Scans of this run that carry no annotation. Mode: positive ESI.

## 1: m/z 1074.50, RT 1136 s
601.3379 58
960.1721 48
1050.3345 58
1052.2158 46
1054.4026 54
1055.6825 77
1056.6034 100
1058.5981 61
1058.6719 81
1061.4961 69
1062.6041 54
1063.5156 77
1066.5305 85
1067.7523 58
1068.5778 47
1068.6642 54
1071.3824 54
1071.5061 74
1071.5913 46
1072.4742 54
1072.7552 47
1074.5150 46

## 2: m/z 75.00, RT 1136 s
51.0218 4
53.0013 17
53.0390 9
56.0486 7
58.0281 5
59.0482 100
60.0481 7
60.0801 6
61.0365 13
65.0386 3
69.0437 28
70.0641 4
72.0791 3

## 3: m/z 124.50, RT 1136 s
55.0554 10
58.0658 77
59.0494 42
59.0727 29
60.0723 9
65.0400 20
70.0661 12
72.0819 18
73.0652 18
77.0397 15
78.0351 11
80.0264 9
91.0554 12
92.0519 14
95.0833 11
106.0668 10
108.0731 19
109.0115 9
109.0764 12
118.0866 100
121.0305 25
122.0944 16

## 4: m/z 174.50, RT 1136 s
59.0498 20
73.0656 13
93.0678 19
102.0940 14
105.0347 13
105.0704 23
107.0815 11
117.0611 12
130.0677 11
135.0441 37
135.1024 11
149.0235 43
149.1199 11
152.1451 13
156.0950 11
157.0832 16
158.1008 15
158.1551 100
161.1015 15
162.1160 26
163.0430 18
163.1227 18

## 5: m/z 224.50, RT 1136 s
69.0703 19
73.0658 23
77.0372 24
91.0542 36
93.0686 30
95.0845 19
117.0705 20
119.0837 37
121.0268 20
128.0609 22
129.0683 24
135.0781 20
145.0983 36
147.1155 30
149.0227 100
159.0651 25
173.0814 21
205.1577 92
207.1704 20
219.1742 21
220.1853 28
222.1175 24

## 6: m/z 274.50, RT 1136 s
57.0690 5
81.0683 2
101.0582 2
111.0412 3
121.0276 4
129.0526 9
149.0214 100
150.0245 17
151.1090 3
161.1304 2
185.1157 13
201.0446 3
205.0838 13
221.1179 2
243.1959 3
251.1920 6
256.2987 11
259.1909 10
263.2385 2
265.2166 2
267.1924 6
270.2907 11

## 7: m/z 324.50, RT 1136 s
58.0649 23
91.0544 67
92.0583 7
98.9852 7
112.8959 10
113.0592 10
147.0812 27
163.0746 25
164.0780 7
189.1230 8
240.2693 100
241.2707 18
279.2283 11
301.1454 8
304.3033 28
309.2276 9
311.2620 8
312.2526 7
313.2354 17
314.2680 7
317.1161 12
317.2129 10

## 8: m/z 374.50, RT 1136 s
105.0319 13
149.0253 38
163.0762 100
164.0793 10
199.0738 41
287.2413 11
299.1637 59
300.1702 13
301.2562 11
305.2481 21
323.2659 15
329.2503 28
341.2655 12
347.2591 34
351.1924 20
353.2481 10
355.0711 10
355.2835 31
363.2577 25
365.1423 30
365.2726 22
369.2281 12

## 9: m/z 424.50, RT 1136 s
85.0288 69
185.1178 27
223.1695 37
353.2496 36
367.2867 29
371.2636 32
375.3019 28
389.2668 55
391.2855 38
399.2449 59
400.2515 31
400.3383 100
401.3433 56
403.2250 41
403.3210 37
404.2558 28
407.2786 43
409.2924 50
411.2482 32
411.3152 27
419.3117 43
421.2339 48

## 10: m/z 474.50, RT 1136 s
241.0684 62
277.2166 33
297.1306 44
341.0166 69
371.2067 66
401.3028 46
417.3022 70
419.3212 40
427.3189 39
437.3292 40
443.3057 44
445.1244 45
445.3286 88
447.3392 58
457.2919 54
459.3241 100
460.3253 34
461.3242 54
463.3394 68
465.2538 63
467.2587 95
468.2614 43

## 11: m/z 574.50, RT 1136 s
341.3060 100
517.3867 23
535.4011 31
539.3449 22
550.4109 22
550.6283 19
551.3924 24
553.3501 31
554.3577 31
555.3650 28
557.3808 29
558.3718 26
559.3630 35
561.3035 65
563.3213 40
564.3502 19
565.3168 78
567.3555 27
569.3254 75
570.3351 35
571.3382 61
572.3392 29

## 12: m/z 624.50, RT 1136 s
341.3033 71
342.3043 23
355.0697 51
565.3060 19
583.3206 62
601.3387 22
604.4207 20
605.3450 25
607.3806 33
609.3807 27
610.1787 100
611.1801 63
612.1706 47
613.3314 26
615.4235 21
616.1689 52
617.1802 26
617.3630 18
618.4004 20
619.3779 84
620.3857 33
621.4081 34

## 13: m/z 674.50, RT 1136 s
184.0719 55
227.1995 26
341.0222 26
355.0755 25
429.0855 31
616.1732 36
650.4332 25
652.3308 28
653.4323 41
654.4273 31
655.3292 34
655.4304 34
659.3979 38
660.3987 37
661.2811 22
661.4252 24
662.3900 50
663.4224 49
664.4514 100
665.4587 50
671.3630 28
672.4620 22

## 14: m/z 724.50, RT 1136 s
184.0719 100
701.3835 18
703.4101 27
703.5623 28
704.5715 18
705.4583 20
706.3716 25
707.3988 16
707.5323 15
708.5002 30
709.4868 21
710.4072 18
713.4960 17
715.3259 18
716.4729 30
717.5413 36
718.5563 26
719.3898 42
720.3876 21
720.5154 30
721.5569 15
722.4469 23

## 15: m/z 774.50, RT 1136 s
184.0730 100
751.4341 16
752.5005 12
753.4155 12
753.5020 18
756.5643 41
757.5547 23
758.2133 23
758.5461 16
759.2192 25
760.2264 17
760.5814 19
761.2291 16
761.4178 13
763.4122 27
764.4584 14
766.5100 13
768.5332 17
769.5557 23
770.4995 23
772.2899 12
772.5096 18

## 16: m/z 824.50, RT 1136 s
184.0742 33
761.4561 9
801.5903 12
802.5021 7
803.4795 8
804.5505 11
806.5700 100
807.4723 7
807.5746 53
808.5751 21
809.5807 16
810.4720 7
811.4857 9
812.5469 13
813.3596 7
813.5369 10
816.5658 8
817.4473 14
819.4950 15
820.5200 69
821.5242 18
822.5267 13

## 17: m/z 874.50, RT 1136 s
580.5275 52
617.1664 49
618.4471 49
677.2598 46
704.4265 45
850.5964 52
851.5151 47
852.3156 57
852.5692 76
854.2742 52
854.5677 52
855.5129 100
856.4998 68
856.5514 47
857.4987 94
861.4111 47
862.8564 47
863.5027 58
863.6531 94
864.6050 50
870.5335 82
872.5650 61

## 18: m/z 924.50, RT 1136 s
472.5656 39
678.3848 41
752.3292 56
808.3135 42
830.2401 63
842.2462 48
848.3655 41
901.4954 45
902.4785 42
902.5680 92
905.4738 90
906.2631 49
907.2809 61
907.5385 54
908.2603 40
908.6440 38
913.4437 47
913.5451 52
920.7440 47
921.4917 38
922.4401 62
922.5617 100

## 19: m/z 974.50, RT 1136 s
600.4512 36
914.1685 44
950.6798 38
953.6136 70
954.6159 75
955.6296 40
956.1732 35
958.1627 60
960.5198 68
961.5635 68
962.5398 73
962.8584 38
964.4234 100
964.9867 38
965.5126 66
966.5220 55
966.8634 40
967.5670 50
968.5546 55
969.5359 40
971.3944 55
972.1733 45

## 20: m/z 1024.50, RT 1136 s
655.2186 71
1000.4266 67
1001.4220 63
1001.5068 50
1002.2493 54
1002.5117 88
1008.0771 75
1008.4512 100
1008.5989 88
1009.6956 75
1010.1920 75
1010.6320 50
1011.3093 50
1012.8350 67
1013.5163 63
1014.6535 63
1016.6523 59
1018.5786 67
1018.7112 84
1019.5302 50
1019.6715 50
1021.3968 75

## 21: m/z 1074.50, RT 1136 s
978.1862 39
1050.6010 35
1052.6621 62
1053.6731 33
1053.9542 43
1054.5027 100
1055.4847 43
1055.8604 48
1056.8967 59
1057.4946 33
1057.7141 65
1059.6909 41
1060.0311 38
1061.4017 38
1064.8184 41
1069.4332 52
1069.7139 33
1070.5787 33
1070.7344 38
1071.4885 71
1072.4507 62
1072.8427 38

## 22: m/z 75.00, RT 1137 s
51.0212 2
53.0002 8
53.0373 3
55.0528 6
58.0652 6
59.0483 100
60.0445 5
60.0795 5
61.0272 10
69.0426 22
70.0613 5
72.0789 6

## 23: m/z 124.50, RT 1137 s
55.0556 14
58.0653 77
59.0493 49
59.0734 21
65.0378 21
70.0658 10
72.0814 27
73.0650 35
77.0377 11
79.0545 9
91.0547 15
93.0327 11
107.0756 13
108.0803 14
109.0120 12
114.0898 10
118.0617 11
118.0866 100
119.0865 8
120.0815 10
121.0282 25
122.0956 15

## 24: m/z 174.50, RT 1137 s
59.0490 9
73.0650 17
91.0562 9
93.0678 14
102.0933 17
105.0361 10
105.0718 13
107.0499 14
112.8940 10
115.0556 10
133.0672 11
135.0441 22
135.1037 18
149.0250 49
149.1201 14
158.0974 19
158.1546 100
159.1573 11
162.1141 34
163.0401 10
163.1201 16
170.0976 13

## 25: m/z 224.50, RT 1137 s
55.0522 17
57.0700 21
59.0482 17
67.0532 17
77.0378 25
79.0526 20
91.0520 38
93.0687 21
105.0685 29
119.0848 19
121.0261 22
129.0672 17
145.0997 29
149.0219 100
155.0695 21
159.0642 26
165.0548 23
177.1261 17
205.1579 91
217.1058 28
220.1829 25
222.1248 26

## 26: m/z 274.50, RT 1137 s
57.0705 4
101.0602 2
111.0443 2
121.0269 3
129.0536 7
147.1149 3
149.0229 100
150.0263 8
175.1056 2
185.1165 7
186.1184 2
201.0439 4
203.1169 2
205.0845 6
249.1789 2
256.2980 11
259.1916 5
260.1857 2
270.2748 5
270.3156 3

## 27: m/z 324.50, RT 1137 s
58.0652 12
91.0544 64
112.8962 8
113.0596 10
114.8918 7
147.0798 30
163.0750 26
240.2701 100
241.2731 26
279.2372 10
291.1917 7
295.2299 7
301.1427 16
304.3030 43
305.2503 13
305.3042 8
307.1756 8
313.2349 23
313.3178 8
317.1231 7
317.2115 7
321.1427 7

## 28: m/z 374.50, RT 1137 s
105.0335 17
147.0734 13
149.0220 51
163.0751 100
164.0776 13
199.0719 35
299.1616 63
305.2457 16
323.2558 21
329.2467 33
335.2804 19
341.0858 13
341.2615 13
343.1548 12
347.2624 18
351.1971 30
355.2853 18
363.2499 12
364.2664 16
365.1349 22
365.2638 17
367.2401 13

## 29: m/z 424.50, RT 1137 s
85.0270 100
223.1693 27
367.2879 24
389.2655 38
391.2852 30
399.2531 48
400.2639 34
400.3373 73
401.3013 39
401.3396 32
403.2223 35
403.3246 29
405.2477 24
407.2872 37
408.2847 42
409.2971 47
411.2482 31
413.2548 35
417.3048 53
419.3138 39
421.2271 36
421.3257 28

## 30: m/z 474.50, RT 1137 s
241.0694 36
297.1305 37
341.0146 44
369.1863 40
371.2057 38
417.2970 73
429.3267 32
435.3055 44
437.3254 36
443.3020 48
445.1184 38
445.3275 44
447.3396 36
452.3252 37
457.2932 43
459.3165 100
461.3181 86
463.3359 66
464.3175 36
465.2455 67
465.3493 35
467.2553 67

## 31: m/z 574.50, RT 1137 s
341.3050 100
517.3889 38
535.3901 34
550.4180 25
551.3825 25
553.3499 41
554.3441 24
555.3576 67
557.2750 31
558.3683 29
559.2908 35
559.3792 37
560.3058 34
561.3138 63
562.3363 38
563.3347 56
564.3538 29
565.3102 68
566.3740 23
569.3232 90
570.3292 46
571.3360 71

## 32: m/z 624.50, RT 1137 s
341.3045 96
342.3069 32
355.0699 56
565.3041 24
583.3198 65
601.3334 22
603.4120 24
604.3474 22
605.3304 24
607.3433 33
608.3685 29
610.1843 100
611.1799 66
612.1826 49
613.1860 27
613.3381 23
616.1753 58
617.1780 36
617.4086 22
619.3812 88
620.4172 44
621.3932 36

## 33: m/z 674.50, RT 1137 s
184.0693 61
429.0871 33
616.1759 61
650.4660 28
651.2924 31
651.3964 52
652.4345 33
653.3428 35
653.4318 37
654.4396 37
657.3678 35
659.3831 57
660.4169 29
661.2781 27
661.3990 67
662.3052 27
663.4265 83
664.4420 100
665.4494 38
666.4240 27
667.3604 28
669.3838 33

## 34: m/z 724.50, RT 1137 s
184.0716 100
623.3173 18
701.3906 21
701.5611 18
702.3978 26
703.5755 20
705.3996 17
705.4951 14
706.5145 24
707.4518 14
708.4030 16
708.4899 24
709.4216 21
710.4240 25
716.5244 22
717.4247 14
717.5275 31
719.3929 35
719.5624 14
720.4017 22
721.3892 19
722.4133 20

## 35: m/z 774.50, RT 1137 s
184.0733 100
575.4733 13
688.5046 12
752.5053 13
753.4832 28
754.5225 19
755.5138 13
756.5544 61
757.2827 13
757.5578 24
758.2294 33
758.5831 19
759.2333 27
759.5688 19
760.2180 21
760.4778 21
763.4496 29
767.5977 13
768.5613 15
769.4910 17
770.4287 16
770.5256 12

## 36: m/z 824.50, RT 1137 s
184.0715 32
577.5069 6
800.5589 7
803.5920 8
804.5547 21
805.5372 12
806.5736 100
807.4526 15
807.5779 46
808.5840 15
809.3700 7
810.4510 14
811.4807 12
812.5452 8
816.4230 7
818.3615 8
818.5489 8
818.6202 7
819.5148 8
820.5262 35
821.5337 20
822.5339 12

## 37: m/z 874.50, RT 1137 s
577.5185 26
579.5300 25
602.4623 30
603.5489 42
850.5717 27
851.4794 42
852.5668 26
853.4337 30
854.5554 33
854.7986 35
855.5156 100
856.5057 27
859.3257 27
861.4913 27
863.3624 34
863.5729 26
866.5331 30
868.4768 25
869.5347 48
870.5375 51
871.4870 29
872.6062 25

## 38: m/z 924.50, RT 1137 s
690.3868 56
694.3895 48
796.3167 51
870.2562 53
875.0036 45
886.2516 54
901.4698 67
901.5203 54
902.4685 54
905.5002 100
906.2754 79
907.4841 79
911.3854 61
911.6455 61
913.3540 46
913.4384 85
916.5322 55
918.5405 49
918.6069 80
920.5720 92
922.0062 49
922.5482 76

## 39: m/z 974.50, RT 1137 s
519.1890 49
616.1860 66
662.4389 49
950.5903 66
952.6400 74
953.4836 59
954.6172 89
955.5817 70
956.1533 100
956.6371 74
961.0275 56
961.3389 45
963.4519 67
964.1146 67
964.4717 56
965.6386 59
966.5765 75
968.6201 45
970.2872 52
970.5731 74
971.5897 48
972.5908 49

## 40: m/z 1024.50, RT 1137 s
677.2467 59
1001.6230 99
1003.8293 63
1005.4246 59
1005.6741 55
1007.6923 64
1009.4905 54
1009.5583 64
1009.7477 54
1010.6121 59
1011.5447 72
1012.4765 54
1012.7581 73
1013.4128 54
1013.9299 69
1017.0396 73
1017.1221 87
1018.6481 82
1019.5417 100
1020.5046 78
1021.4625 64
1022.6906 82

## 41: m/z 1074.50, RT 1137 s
1052.6921 43
1053.5946 47
1054.4801 44
1055.0712 47
1055.4520 100
1055.5376 43
1055.6676 56
1056.5656 40
1057.5580 43
1058.5095 44
1061.7101 62
1063.5201 66
1063.6356 53
1064.7368 56
1066.1973 38
1067.4513 37
1067.6235 62
1070.7321 37
1071.4476 38
1071.5210 63
1072.5081 56
1072.8241 47

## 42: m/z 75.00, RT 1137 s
51.0202 6
53.0016 14
53.0410 4
55.0516 3
56.0446 2
58.0311 5
58.0637 3
58.8689 4
59.0477 100
60.0515 25
60.0796 4
61.0281 18
65.0345 2
67.9913 4
69.0428 28
70.0644 6
72.0437 3
72.0801 5

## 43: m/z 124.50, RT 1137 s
55.0535 5
57.0703 5
58.0658 56
59.0490 31
59.0727 10
61.0277 6
65.0382 17
66.0429 9
70.0667 12
72.0821 19
73.0650 20
77.0388 7
84.0802 6
91.0553 8
93.0602 8
101.0772 5
108.0779 6
114.0915 12
118.0867 100
119.0874 17
121.0276 10
122.0944 11

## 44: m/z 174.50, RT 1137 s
73.0629 14
102.0904 13
105.0309 10
107.0468 9
117.0685 11
120.0776 9
130.0692 10
133.0644 11
135.0430 21
135.0928 21
145.0729 13
149.0205 43
155.0678 10
156.0847 11
158.0909 15
158.1530 100
159.0826 15
162.1117 21
163.0363 13
163.1261 13
165.0877 11
170.0926 13

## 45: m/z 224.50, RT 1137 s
55.0540 15
59.0496 15
93.0699 22
129.0663 21
133.0986 21
135.1165 16
141.0014 15
147.0741 16
149.0231 100
159.0690 27
165.0564 17
173.0802 20
177.0487 15
177.1292 22
195.1210 18
205.1591 79
207.1698 45
211.1677 18
217.1109 25
219.1741 26
220.1808 45
222.1140 15

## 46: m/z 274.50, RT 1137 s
57.0699 4
111.0425 4
112.8949 2
121.0286 3
129.0545 12
133.0999 3
135.1143 2
147.1192 3
149.0232 100
150.0258 8
151.1096 3
185.1159 11
201.0468 4
205.0842 10
217.1583 2
249.1962 2
251.2010 3
256.2989 9
259.1922 7
267.1964 2
270.2793 6
270.3127 4

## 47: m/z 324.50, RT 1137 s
58.0656 17
91.0545 70
95.0855 8
112.8971 11
113.0579 15
119.0844 10
147.0802 26
163.0765 30
240.2691 100
241.2769 18
279.2316 11
291.2245 8
295.2307 9
299.2157 7
304.3043 21
305.2456 15
306.2461 8
311.2316 9
312.3377 11
313.2385 22
317.1144 8
321.2420 8

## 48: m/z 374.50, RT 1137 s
147.0752 14
149.0226 41
163.0746 100
164.0786 12
199.0719 26
299.1620 60
303.2308 14
305.2462 23
323.2544 13
327.2290 12
329.2452 20
330.2492 13
335.2791 15
343.1596 16
347.2598 21
351.1938 27
353.2513 13
355.2852 13
365.1411 17
365.2682 17
367.2285 11
371.2240 15

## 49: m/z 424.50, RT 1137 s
85.0263 100
367.2815 37
375.2971 24
385.3046 31
389.2690 38
391.2790 22
399.2441 48
400.3389 72
401.3441 37
403.2231 30
403.3065 22
407.2812 32
408.2846 29
409.2397 24
409.2928 36
410.2895 23
411.2493 33
417.1754 23
417.2989 33
419.3177 28
421.2284 24
421.3172 24

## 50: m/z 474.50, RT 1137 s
241.0694 39
297.1307 33
341.0205 44
369.1911 38
371.2067 32
417.3028 58
419.3116 40
429.0919 32
437.3262 30
443.2908 39
445.1189 48
445.3268 53
447.3487 47
451.2861 32
457.2881 59
459.3217 97
460.3296 33
461.3225 82
463.3361 100
465.2490 50
465.3540 48
467.2617 59

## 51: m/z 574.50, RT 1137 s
341.3047 99
517.3878 31
535.3946 35
550.6332 40
551.4002 33
553.3323 32
553.4103 36
554.3490 61
555.3506 36
558.2887 24
558.3726 31
559.3098 45
561.3207 58
562.3263 28
563.3356 40
564.3564 24
565.3185 64
566.4130 22
569.3229 100
570.3187 33
571.3322 67
572.3434 33

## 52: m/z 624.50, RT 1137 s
221.0830 23
341.3016 91
355.0669 64
565.3124 23
583.3179 55
600.4401 25
601.3249 28
603.3931 27
607.3618 25
610.1815 100
611.1875 72
611.3924 32
612.1868 41
613.1774 25
613.3474 36
614.1896 23
615.3470 25
616.1699 52
617.1782 29
617.3615 24
619.3750 62
620.4032 57

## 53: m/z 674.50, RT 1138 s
184.0722 63
227.1975 30
341.0117 20
429.0895 27
551.1143 19
616.1853 34
639.4276 23
651.2472 28
652.3583 22
653.4050 26
654.4476 51
657.3837 27
659.3937 39
661.2642 20
661.4173 38
662.3316 22
663.4276 61
664.4443 100
665.4404 28
667.4384 26
667.5496 19
669.3189 19

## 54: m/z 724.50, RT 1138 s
184.0749 100
701.5384 28
701.5680 17
703.5815 41
704.4237 19
705.4901 39
706.3776 32
706.5220 18
708.4963 36
709.4125 28
710.4476 17
711.3029 20
712.5191 20
713.4468 27
715.4792 20
717.3873 16
717.4397 25
717.5485 20
718.5366 49
719.4020 41
721.3237 19
722.4893 18

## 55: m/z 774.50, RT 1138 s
184.0748 100
575.4733 10
752.5167 21
753.4993 11
754.5431 10
755.5120 9
756.5549 40
757.5543 31
758.2311 22
758.5811 12
759.2348 17
759.5651 11
760.5748 16
761.4149 11
763.4182 19
764.4612 11
765.5343 11
768.3192 14
768.5563 9
769.4989 14
770.5475 17
771.4193 10

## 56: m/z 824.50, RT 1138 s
184.0723 29
332.3306 10
616.4553 6
800.5302 6
804.5507 13
805.5463 9
806.5671 100
807.4747 10
807.5710 40
808.4667 7
808.5777 21
811.4784 15
812.5107 12
813.5068 9
814.5536 16
815.5206 7
816.5881 6
818.5005 7
819.6188 7
820.5201 37
821.5316 30
822.5323 8

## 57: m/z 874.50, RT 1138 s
467.2619 45
577.5179 45
602.4811 72
603.5237 44
627.5295 43
724.3998 64
850.5748 61
850.7516 67
851.5911 66
852.4349 100
852.7836 83
853.4745 61
855.4877 95
858.5055 69
864.5308 44
864.7663 64
867.3442 45
868.9825 45
869.5047 75
871.2914 50
871.5044 87
872.6190 45

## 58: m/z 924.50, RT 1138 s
467.2609 44
470.5733 44
546.4937 47
627.5090 69
754.3304 61
826.2763 53
868.2556 57
889.5762 72
901.5276 100
905.2520 44
906.2678 50
906.5739 89
907.2561 56
908.2659 58
908.6757 50
909.6414 78
913.5107 45
915.4077 61
915.5766 42
917.5305 45
922.0122 67
922.5643 56

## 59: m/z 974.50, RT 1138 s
525.3738 55
546.5284 69
692.3898 63
696.3802 60
916.9360 61
952.6349 50
953.6668 66
954.0245 66
955.4155 57
956.1647 94
958.4082 91
960.1672 74
960.4378 99
960.5726 49
961.5493 99
962.1631 50
965.4765 75
966.0137 66
969.5445 100
970.6455 91
972.1420 83
972.4972 79

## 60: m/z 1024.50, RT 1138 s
603.2864 34
1001.3569 100
1001.5607 44
1005.0209 31
1005.3433 31
1005.6658 63
1005.8270 63
1007.4343 28
1008.8701 50
1009.4581 50
1010.8156 38
1011.5220 32
1011.5950 44
1012.5519 44
1012.6874 54
1015.4297 73
1017.0146 50
1017.4786 98
1018.3745 38
1018.5510 50
1019.3669 38
1021.1487 57

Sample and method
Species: Homo sapiens
Acquired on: TripleTOF 5600+
Sample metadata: material: serum; clinical group: NASH with hepatocellular carcinoma; method: SWATH positive mode
Study: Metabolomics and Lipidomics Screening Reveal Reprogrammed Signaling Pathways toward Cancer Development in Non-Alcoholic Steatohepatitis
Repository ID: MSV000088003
